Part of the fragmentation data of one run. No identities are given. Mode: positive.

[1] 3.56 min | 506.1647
strong (>30%): 184.0966
medium (5-30%): 139.0746 151.0724 167.0699 168.1016 185.1001 261.0753 267.1699 273.0753 295.1646 296.1678
weak (<5%): 84.0806 125.0596 153.0880 166.0858 183.0985 219.0650 255.0647 268.1733 274.0788 292.1176 303.0857 305.0645 313.1750 323.1592 441.1516

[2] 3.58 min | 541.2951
strong (>30%): 163.0724 165.0880 177.0880 195.0986 207.0986 239.1247 283.1508
medium (5-30%): 151.0723 227.1248 253.1405 258.0647 271.1512 289.1616 301.1612 315.1777 456.1308
weak (<5%): 178.0909 196.1017 208.1005 209.1136 241.1407 269.1348 276.0748 284.1531 452.1280 474.1414 500.1193 516.1424

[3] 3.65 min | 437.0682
strong (>30%): 299.0696 437.0681
medium (5-30%): 287.0698 300.0731 315.0646 316.0719 317.0795

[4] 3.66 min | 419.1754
strong (>30%): 362.1044 419.1736
medium (5-30%): 363.1109 378.0500
weak (<5%): 345.0166 360.0381 364.1155 377.0434 377.1561 378.1555 401.1537 401.1967

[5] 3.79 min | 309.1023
strong (>30%): 286.0862
medium (5-30%): 159.0650 242.0964 268.0747 287.0894 309.1012
weak (<5%): 59.0493 81.0698 99.0440 143.0339 147.1167 258.0915 262.1552 291.1955

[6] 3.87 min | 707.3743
strong (>30%): 247.1666 387.2135
medium (5-30%): 388.2170
weak (<5%): 248.1699 343.1508

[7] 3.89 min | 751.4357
strong (>30%): 247.1665 387.2133
medium (5-30%): 388.2168
weak (<5%): 248.1700

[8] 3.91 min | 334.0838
strong (>30%): 270.0419 288.0523 293.0578
medium (5-30%): 158.9737 252.0304 271.0448 294.0606 311.0683 334.0838
weak (<5%): 161.0958 176.9841 287.0717 289.0552 305.0799 315.0644

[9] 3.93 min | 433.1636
strong (>30%): 272.0803 433.1645
medium (5-30%): 254.0695 273.0833 290.0908 295.0961 392.0657
weak (<5%): 211.0639 229.0745 236.0579 263.1615 277.0854 415.2141

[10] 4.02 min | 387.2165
strong (>30%): 247.1665 387.2121
weak (<5%): 163.0364 193.0495 229.1560 248.1701 369.2032

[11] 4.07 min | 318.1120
strong (>30%): 272.0801
medium (5-30%): 254.0693 273.0837 290.0906 295.0959
weak (<5%): 211.0636 229.0742 236.0580 277.0847

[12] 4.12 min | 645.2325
strong (>30%): 392.0657 448.1283
medium (5-30%): 336.0034 345.0159 393.0688 449.1309
weak (<5%): 278.9818 334.9956 350.0555 374.0553 419.0901

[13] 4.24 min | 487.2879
strong (>30%): 469.2751 487.2933
medium (5-30%): 123.0803 311.2000 373.2175 389.2468 390.0708 401.2121 407.2572 446.1329 451.2641 468.2785 470.2784
weak (<5%): 95.0853 97.0648 109.0646 135.0801 151.0726 161.0958 163.1115 173.0959 175.1116 187.1114 279.1373 293.1893 337.2161 349.2153 408.2604

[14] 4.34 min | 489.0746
strong (>30%): 392.0657 448.1295
medium (5-30%): 336.0034 345.0161 362.9920 374.0553 389.0101 393.0684 407.0206 448.0499 449.1326
weak (<5%): 180.1016 278.9819 334.9955 350.0549 391.0572 430.0365 449.0522 466.0576 489.0761

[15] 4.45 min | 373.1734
strong (>30%): 331.1620 333.0749 373.1703
medium (5-30%): 164.0678 178.0835 313.1038 313.1510 332.1651
weak (<5%): 95.0488 123.0437 145.1011 168.1015 173.1320 193.0469 201.1271 219.1371 289.0496 355.1906

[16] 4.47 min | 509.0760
strong (>30%): 453.0134 509.0760
medium (5-30%): 347.9920 383.0084 396.9977 452.0055 454.0162
weak (<5%): 329.9801 330.9890 331.9970 348.9991 388.0230 409.9947 411.0019 414.0024 424.0112 425.0201 429.0131 480.0363

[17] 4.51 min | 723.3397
strong (>30%): 237.0793 359.1155 377.1262 583.2929 723.3391
medium (5-30%): 255.0899 260.0952 263.1313 360.1187 378.1295 400.1422 403.1738 421.1888 443.2458 584.2961
weak (<5%): 219.0680 235.0635 238.0829 249.0793 281.1420 313.1100 331.1205 343.1507 385.1649 395.1366 401.1454

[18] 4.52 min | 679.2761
strong (>30%): 359.1155 377.1262 679.2762
medium (5-30%): 237.0793 255.0899 378.1296 400.1423
weak (<5%): 219.0681 260.0951 360.1189 395.1369 499.1633 539.2309

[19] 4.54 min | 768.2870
strong (>30%): 356.0696 374.0802 391.0703 431.1382 571.0312 571.1844
medium (5-30%): 247.1671 307.0131 310.0645 335.0077 352.1511 353.1549 363.0759 375.0847 387.2133 388.2177 392.0695 409.0823 432.0911 437.2150 438.2177 439.2253 448.1279 535.1665 570.0233 572.1870
weak (<5%): 357.0728 432.1501

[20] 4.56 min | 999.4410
strong (>30%): 377.1263 437.2148 567.0958 585.1091 679.2754
medium (5-30%): 171.1490 237.0797 299.0695 312.1681 359.1151 378.1310 392.0647 400.1428 419.1741 434.2073 438.2187 493.0214 509.0792 511.0298 568.1023 583.0907 584.0881 586.1115 680.2765
weak (<5%): 255.0911 387.1154 415.2313 434.7068

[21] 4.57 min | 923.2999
strong (>30%): 453.0129 509.0754
medium (5-30%): 510.0785
weak (<5%): 347.9917 396.9973 452.0057 454.0158

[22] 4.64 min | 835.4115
strong (>30%): 419.1748
medium (5-30%): 134.0962 420.1780 439.2303
weak (<5%): 58.0653 135.0996 143.0813 219.1123 304.1649 417.2488 418.2519 440.2333

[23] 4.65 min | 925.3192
strong (>30%): 453.0130 509.0756
medium (5-30%): 454.0158 510.0786
weak (<5%): 347.9915 452.0052

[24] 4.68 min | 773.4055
strong (>30%): 439.2303
medium (5-30%): 190.0626 357.1567 440.2334
weak (<5%): 403.2091

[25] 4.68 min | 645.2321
strong (>30%): 392.0653 448.1278
medium (5-30%): 336.0031 345.0157 393.0682 449.1308
weak (<5%): 278.9818 334.9949 350.0547 374.0552 436.2219 436.7236

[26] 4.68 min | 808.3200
strong (>30%): 391.0703 611.2155
medium (5-30%): 121.1010 202.1349 228.0592 230.0748 274.0645 307.0132 335.0080 351.0750 363.0755 368.1054 370.1216 392.0709 396.1009 398.1406 414.1114 432.0967 439.2305 448.1280 471.1692 612.2187
weak (<5%): 93.0697 108.0932 295.0135 409.0794 415.1143 449.1310

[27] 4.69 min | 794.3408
strong (>30%): 230.0748 258.0696 391.0703 392.0671 439.2306 448.1279 597.2371
medium (5-30%): 212.0445 228.0591 260.0854 307.0130 335.0078 336.0037 363.0747 370.1214 372.1368 379.1385 382.1223 393.0698 400.1319 432.0959 437.2149 439.1792 449.1311 457.1903 579.2259 598.2402
weak (<5%): 188.1556

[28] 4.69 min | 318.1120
strong (>30%): 272.0801
medium (5-30%): 161.0958 163.1114 254.0691 255.0311 273.0414 273.0840 275.0702 277.0854 278.0472 290.0906 295.0959 301.0488
weak (<5%): 95.0490 123.0440 145.1008 179.1064 211.0635 217.1223 229.0738 236.0573 259.0601 267.1374 276.0766 291.0643 301.0853 313.1066 318.1126

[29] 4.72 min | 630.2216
strong (>30%): 391.0701 433.1172
medium (5-30%): 335.0078 347.0804 377.0534 378.0510 392.0690 406.0936 434.1157 448.1282 570.2126
weak (<5%): 147.1165 263.0230 291.0178 336.0054 348.0861 365.0912 407.0971 432.1245 539.1954 571.2164

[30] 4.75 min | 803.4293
strong (>30%): 387.1880 439.2303
medium (5-30%): 178.0835 345.1776 388.1912 440.2335
weak (<5%): 346.1806 403.2096 438.2178

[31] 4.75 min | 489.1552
strong (>30%): 392.0653 448.1278
medium (5-30%): 336.0031 345.0158 374.0550 393.0681 449.1309
weak (<5%): 180.1015 278.9817 280.0495 334.9948 350.0548 391.0571 419.0890

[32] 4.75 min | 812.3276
strong (>30%): 392.0659 448.1282 573.2119
medium (5-30%): 336.0034 345.0162 350.0551 393.0688 419.1281 449.1313 517.1497 574.2150 614.2342
weak (<5%): 322.0602 334.9960 368.0660 374.0551 378.0491 391.0722 407.1270 416.1265 417.1284 434.1119 437.1354 474.1889 518.1533 615.2369

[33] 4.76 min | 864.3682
strong (>30%): 392.0655 448.1280
medium (5-30%): 336.0032 345.0156 393.0680 449.1311 667.2646
weak (<5%): 334.9951 374.0552

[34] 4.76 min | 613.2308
strong (>30%): 272.0801 274.0645 276.0801 294.0908 307.0131 391.0704 398.1164 416.1271 460.2361 473.1849 613.2310
medium (5-30%): 228.0591 230.0749 272.0490 290.0592 290.0918 308.0700 317.1064 335.0080 352.1117 363.0752 370.1220 380.1091 392.0766 417.1307 432.0974 455.1745 474.1880

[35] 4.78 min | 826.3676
strong (>30%): 392.0657 406.0938 448.1281 570.2134
medium (5-30%): 336.0033 376.0840 378.0991 393.0685 407.0968 449.1310 539.1960 571.2168 629.2630
weak (<5%): 147.1167 298.0649 342.0903 344.1058 345.0157 359.1176 362.1165 373.1088 374.0611 398.1400 416.1504 483.1697 511.2016 630.2676

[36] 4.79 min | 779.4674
strong (>30%): 247.1665 401.2290
medium (5-30%): 402.2324
weak (<5%): 177.0520 248.1699

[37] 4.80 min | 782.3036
strong (>30%): 356.0699 388.0962 402.2325 431.1382 585.2008
medium (5-30%): 247.1666 248.1700 310.0644 328.0746 376.0952 389.1000 390.0636 392.0659 401.2290 403.2354 406.0940 413.1270 419.1747 432.1417 448.1289 586.2039
weak (<5%): 314.0595 338.0598 346.0853 357.0731 372.1246 387.1472 429.1218

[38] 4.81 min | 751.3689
strong (>30%): 373.1312 391.1420 751.3702
medium (5-30%): 237.0794 255.0899 263.1314 313.1101 331.1208 357.1667 374.1350 387.1873 392.1450 414.1579 417.1920 443.2461 597.3087 598.3116
weak (<5%): 177.0519 203.1040 249.0798 260.0952 281.1420 345.1783 358.1693 385.1661 409.1533 415.1611 435.2034

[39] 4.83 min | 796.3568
strong (>30%): 391.0704 392.0673 419.1747 448.1282 459.2057 599.2528
medium (5-30%): 230.0747 242.0747 258.0696 262.1010 307.0132 335.0078 336.0034 374.0603 384.1377 393.0702 402.1480 429.1949 449.1312 460.2083 569.2425 600.2540
weak (<5%): 345.0161 354.1277 358.1088 363.0735 401.2291 432.0961

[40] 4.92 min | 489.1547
strong (>30%): 392.0654 448.1279
medium (5-30%): 336.0032 345.0159 374.0552 393.0684 449.1310
weak (<5%): 278.9818 334.9950 350.0548 391.0570

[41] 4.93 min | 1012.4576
strong (>30%): 388.0832 389.0905 392.0657 438.1843 448.1282 458.1618 635.2885 653.2990
medium (5-30%): 336.0032 358.1216 390.0969 393.0686 402.0983 408.1734 413.0759 426.1846 449.1323 459.1649 526.2253 587.2655 604.2725 605.2787 607.2949 617.2777 623.2885 636.2922 654.3019 694.3250

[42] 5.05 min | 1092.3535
strong (>30%): 392.0652 448.1277
medium (5-30%): 336.0031 345.0157 393.0681 449.1308
weak (<5%): 278.9817 334.9946 350.0548 374.0551 390.0701 419.0893

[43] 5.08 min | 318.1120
strong (>30%): 272.0802
medium (5-30%): 254.0694 273.0837 277.0852 290.0907 295.0959
weak (<5%): 95.0490 123.0438 145.1011 147.1166 155.0701 163.1113 211.0636 229.0742 236.0579 275.0696 278.0502 301.1794 313.1062 318.1130

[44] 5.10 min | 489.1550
strong (>30%): 392.0654 448.1279
medium (5-30%): 336.0032 345.0158 374.0551 393.0684 449.1311
weak (<5%): 278.9818 334.9950 350.0549 391.0573 419.0891

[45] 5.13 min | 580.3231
strong (>30%): 177.0520 229.1559 383.2184 580.3235
medium (5-30%): 220.0941 384.2218
weak (<5%): 109.1011 121.1010 123.0439 189.1636 230.1592

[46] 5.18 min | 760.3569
strong (>30%): 392.0657 448.1282
medium (5-30%): 184.0731 336.0032 348.1373 393.0686 449.1313 545.2432
weak (<5%): 330.1267 345.0157 374.0555 546.2461

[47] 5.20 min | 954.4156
strong (>30%): 392.0656 448.1281
medium (5-30%): 336.0032 393.0687 449.1313
weak (<5%): 345.0157 374.0558

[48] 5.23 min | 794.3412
strong (>30%): 307.0131 391.0704 392.0679 448.1281 579.2265
medium (5-30%): 335.0079 336.0048 363.0753 393.0689 409.0810 419.1748 432.0967 449.1308 580.2291
weak (<5%): 109.1011 188.1555 308.0159 334.0732 362.0684 381.0853 390.0715 433.1002 439.1799 446.1331 597.2372

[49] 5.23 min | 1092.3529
strong (>30%): 392.0651 448.1276
medium (5-30%): 336.0030 345.0155 393.0679 449.1307
weak (<5%): 278.9816 334.9947 350.0546 374.0548

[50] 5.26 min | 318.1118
strong (>30%): 272.0802
medium (5-30%): 254.0693 273.0836 277.0852 290.0907 295.0959
weak (<5%): 109.1012 211.0635 213.1271 229.0740 236.0574 275.0698 278.0506 313.1064 318.1133

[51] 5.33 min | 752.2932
strong (>30%): 555.1898
medium (5-30%): 392.0657 448.1283 554.1829 556.1929
weak (<5%): 336.0034 393.0682 449.1318 526.1882 540.1671

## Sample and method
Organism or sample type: Alternaria
Mass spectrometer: Q Exactive
This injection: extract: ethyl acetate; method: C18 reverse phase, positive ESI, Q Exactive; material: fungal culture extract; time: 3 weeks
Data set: Chemical and Genetic Fungal Diversity
Repository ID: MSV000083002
